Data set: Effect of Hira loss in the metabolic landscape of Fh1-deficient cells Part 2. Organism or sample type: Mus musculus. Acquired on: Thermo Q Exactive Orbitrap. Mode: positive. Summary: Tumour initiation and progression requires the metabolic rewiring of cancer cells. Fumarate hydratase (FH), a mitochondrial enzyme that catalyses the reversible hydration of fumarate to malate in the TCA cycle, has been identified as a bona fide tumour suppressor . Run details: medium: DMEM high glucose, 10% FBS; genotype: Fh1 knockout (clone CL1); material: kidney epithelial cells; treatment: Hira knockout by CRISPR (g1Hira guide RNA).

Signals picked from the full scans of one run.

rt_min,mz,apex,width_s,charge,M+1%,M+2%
8.59,347.170,2.2e5,49,-,-,-
8.59,401.247,1.5e5,70,-,-,-
8.59,117.062,1.5e5,11,-,-,-
8.61,383.217,3.8e5,70,-,-,-
8.61,174.992,2.0e5,57,-,-,-
8.61,172.097,2.0e5,55,-,-,-
8.61,163.071,1.7e5,16,-,-,-
8.61,235.092,1.5e5,10,-,-,-
8.64,403.232,9.8e5,79,-,-,-
8.66,212.127,2.8e5,21,-,-,-
8.66,212.058,1.7e5,31,-,-,-
8.68,98.984,5.9e5,8,-,-,-
8.68,138.066,1.9e5,44,-,-,-
8.70,371.113,5.3e5,14,-,-,-
8.70,582.201,4.0e5,15,1,26,-
8.72,98.984,4.7e5,8,-,-,-
8.72,212.077,2.6e5,11,-,-,-
8.76,90.055,1.5e6,8,-,-,-
8.76,197.103,8.4e5,20,1,11,-
8.76,114.066,5.7e5,30,-,-,-
8.76,401.195,4.4e5,46,-,-,-
8.76,365.207,2.1e5,53,-,-,-
8.76,125.107,1.5e5,66,-,-,-
8.78,102.128,1.3e6,26,-,-,-
8.78,88.076,6.4e5,10,-,-,-
8.78,246.181,3.0e5,24,-,-,-
8.78,123.055,3.0e5,51,-,-,-
8.78,301.142,1.8e5,14,-,-,-
8.78,212.073,1.6e5,19,-,-,-
8.78,215.023,1.3e5,66,-,-,-
8.80,252.997,6.3e5,78,-,-,-
8.80,247.129,5.9e5,16,-,-,-
8.80,212.129,2.4e5,10,-,-,-
8.80,212.181,2.2e5,11,-,-,-
8.80,163.053,2.1e5,56,-,-,-
8.80,270.119,1.4e5,15,-,-,-
8.80,457.269,1.4e5,21,-,-,-
8.82,251.000,1.0e6,88,-,-,-
8.82,98.984,6.4e5,15,-,-,-
8.82,141.113,5.6e5,79,-,-,-
8.82,786.163,5.4e5,15,1,28,-
8.85,187.071,2.1e5,15,-,-,-
8.85,344.034,2.0e5,56,-,-,-
8.85,212.134,1.4e5,11,-,-,-
8.85,415.185,1.3e5,16,-,-,-
8.87,204.098,6.8e5,16,-,-,-
8.89,114.066,5.7e5,10,-,-,-
8.89,656.252,5.1e5,31,1,28,-
8.89,140.011,3.3e5,57,-,-,-
8.89,212.125,3.2e5,15,-,-,-
8.89,440.206,2.5e5,44,-,-,-
8.89,212.078,2.3e5,8,-,-,-
8.89,170.092,2.1e5,46,-,-,-
8.89,212.008,2.1e5,15,-,-,-
8.89,506.296,2.0e5,38,1,35,-
8.89,461.139,1.8e5,25,-,-,-
8.89,226.080,1.7e5,15,-,-,-
8.89,100.112,1.6e5,58,-,-,-
8.89,186.087,1.6e5,15,-,-,-
8.89,116.107,1.4e5,68,-,-,-
8.91,122.081,6.3e5,68,-,-,-
8.91,269.039,6.1e5,13,1,13,-
8.91,88.076,5.8e5,6,-,-,-
8.91,480.127,4.4e5,11,1,21,-
8.91,342.202,4.2e5,39,-,-,-
8.91,257.149,3.7e5,59,-,-,-
8.91,430.071,1.7e5,26,-,-,-
8.91,89.071,1.5e5,40,-,-,-
8.93,391.174,6.2e5,13,1,15,-
8.93,332.999,2.9e5,74,-,-,-
8.93,127.087,1.9e5,47,-,-,-
8.93,361.222,1.5e5,52,-,-,-
8.93,425.214,1.5e5,43,-,-,-
8.95,79.021,9.8e5,18,-,-,-
8.95,202.068,3.8e5,19,-,-,-
8.95,189.100,2.8e5,15,-,-,-
8.95,467.180,1.7e5,14,-,-,-
8.97,256.093,1.0e6,11,1,12,-
8.97,171.076,7.2e5,18,1,10,-
8.97,162.076,2.4e5,24,-,-,-
8.99,240.107,2.1e5,11,-,-,-
8.99,101.071,1.6e5,43,-,-,-
9.01,447.159,2.6e5,33,-,-,-
9.01,474.161,2.1e5,23,-,-,-
9.01,427.154,1.6e5,28,-,-,-
9.01,445.666,1.4e5,23,-,-,-
9.05,98.984,6.8e5,11,-,-,-
9.05,344.091,6.6e5,11,1,21,-
9.05,486.281,1.9e5,42,-,-,-
9.05,221.138,1.7e5,53,-,-,-
9.05,200.172,1.6e5,49,-,-,-
9.05,288.225,1.3e5,49,-,-,-
9.08,134.081,1.0e6,16,-,-,-
9.08,74.060,9.2e5,5,-,-,-
9.08,263.073,4.9e5,24,-,-,-
9.08,424.186,3.1e5,64,-,-,-
9.08,146.980,2.6e5,44,-,-,-
9.08,375.224,2.5e5,13,-,-,-
9.08,369.151,2.3e5,21,-,-,-
9.10,194.117,1.3e6,75,-,-,-
9.10,229.118,1.2e6,50,1,16,-
9.10,385.128,1.0e6,15,1,16,-
9.10,596.216,8.5e5,12,1,30,-
9.10,216.066,7.4e5,21,-,-,-
9.10,382.200,7.2e5,45,1,24,-
9.10,129.066,6.8e5,17,-,-,-
9.10,339.621,5.8e5,16,-,-,-
9.10,144.982,5.1e5,61,-,-,-
9.10,212.064,4.7e5,22,-,-,-
9.10,193.082,4.0e5,17,-,-,-
9.10,149.023,3.8e5,78,-,-,-
9.10,257.124,2.9e5,17,-,-,-
9.10,472.240,2.9e5,17,-,-,-
9.10,405.200,2.9e5,20,-,-,-
9.10,88.112,2.5e5,36,-,-,-
9.10,297.117,1.9e5,16,-,-,-
9.10,414.140,1.6e5,17,-,-,-
9.10,259.092,1.6e5,10,-,-,-
9.10,399.600,1.4e5,10,-,-,-
9.12,148.097,1.1e6,14,1,10,-
9.12,88.076,6.3e5,12,-,-,-
9.12,298.096,4.7e5,73,-,-,-
9.12,157.170,3.6e5,71,-,-,-
9.14,236.073,1.6e6,31,-,-,-
9.14,193.095,1.2e6,35,1,9,-
9.14,446.168,5.5e5,30,-,-,-
9.14,406.132,2.6e5,20,-,-,-
9.14,234.064,2.4e5,30,-,-,-
9.14,176.092,2.0e5,40,-,-,-
9.14,234.067,2.0e5,12,-,-,-
9.14,183.078,1.8e5,10,-,-,-
9.14,327.141,1.5e5,17,-,-,-
9.16,275.103,8.7e5,34,-,-,-
9.16,117.091,1.7e5,78,-,-,-
9.16,172.110,1.5e5,14,-,-,-
9.18,286.139,2.5e5,15,-,-,-
9.18,234.089,2.2e5,17,-,-,-
9.18,246.133,1.9e5,25,-,-,-
9.18,73.065,1.3e5,9,-,-,-
9.18,215.064,1.3e5,14,-,-,-
9.20,120.060,1.0e6,5,-,-,-
9.20,168.077,6.9e5,10,-,-,-
9.20,139.015,2.2e5,59,-,-,-
9.20,421.199,2.2e5,12,-,-,-
9.20,400.114,1.9e5,15,-,-,-
9.20,410.183,1.8e5,27,-,-,-
9.20,212.054,1.8e5,11,-,-,-
9.20,184.063,1.4e5,9,-,-,-
9.20,195.084,1.3e5,19,-,-,-
9.20,472.180,1.3e5,12,-,-,-
9.22,116.070,6.5e5,5,-,-,-
9.22,98.984,5.5e5,7,-,-,-
9.22,234.108,5.5e5,32,-,-,-
9.22,288.253,3.5e5,71,-,-,-
9.22,168.069,2.9e5,12,-,-,-
9.22,166.053,2.7e5,7,-,-,-
9.22,330.096,2.5e5,15,-,-,-
9.22,86.096,2.3e5,11,-,-,-
9.22,117.066,2.2e5,6,-,-,-
9.22,204.123,1.9e5,6,-,-,-
9.22,450.060,1.8e5,15,-,-,-
9.22,102.059,1.6e5,6,-,-,-
9.22,115.086,1.4e5,14,-,-,-
9.24,120.069,1.2e6,12,-,-,-
9.24,391.101,7.2e5,22,1,11,-
9.24,446.066,5.7e5,17,-,-,-
9.24,212.109,5.2e5,30,-,-,-
9.24,120.101,5.2e5,7,-,-,-
9.24,448.063,4.6e5,19,-,-,-
9.24,304.100,3.6e5,15,-,-,-
9.24,212.178,3.4e5,16,-,-,-
9.24,270.148,3.3e5,31,-,-,-
9.24,439.210,3.1e5,29,-,-,-
9.24,135.101,3.1e5,284,-,-,-
9.24,380.151,2.9e5,14,-,-,-
9.24,155.042,2.9e5,12,-,-,-
9.24,466.228,2.8e5,10,-,-,-
9.24,330.072,2.4e5,7,-,-,-
9.24,76.039,2.2e5,9,-,-,-
9.24,127.086,1.9e5,12,-,-,-
9.24,164.029,1.8e5,10,-,-,-
9.24,245.149,1.5e5,5,-,-,-
9.26,84.044,1.1e6,10,-,-,-
9.26,244.079,7.3e5,19,-,-,-
9.26,88.076,6.3e5,10,-,-,-
9.26,502.275,5.5e5,15,1,31,-
9.26,308.114,5.2e5,15,-,-,-
9.26,228.123,3.7e5,69,-,-,-
9.26,219.047,2.8e5,6,-,-,-
9.26,142.086,2.6e5,47,-,-,-
9.28,133.061,1.4e6,15,1,6,-
9.28,358.197,1.2e6,16,1,14,-
9.28,331.153,1.1e6,19,1,17,-
9.28,98.060,5.9e5,12,-,-,-
9.28,276.191,5.4e5,12,-,-,-
9.28,522.290,4.5e5,15,1,41,-
9.28,422.183,3.5e5,14,-,-,-
9.28,404.236,2.8e5,70,-,-,-
9.28,84.064,2.0e5,5,-,-,-
9.28,256.132,1.7e5,5,-,-,-
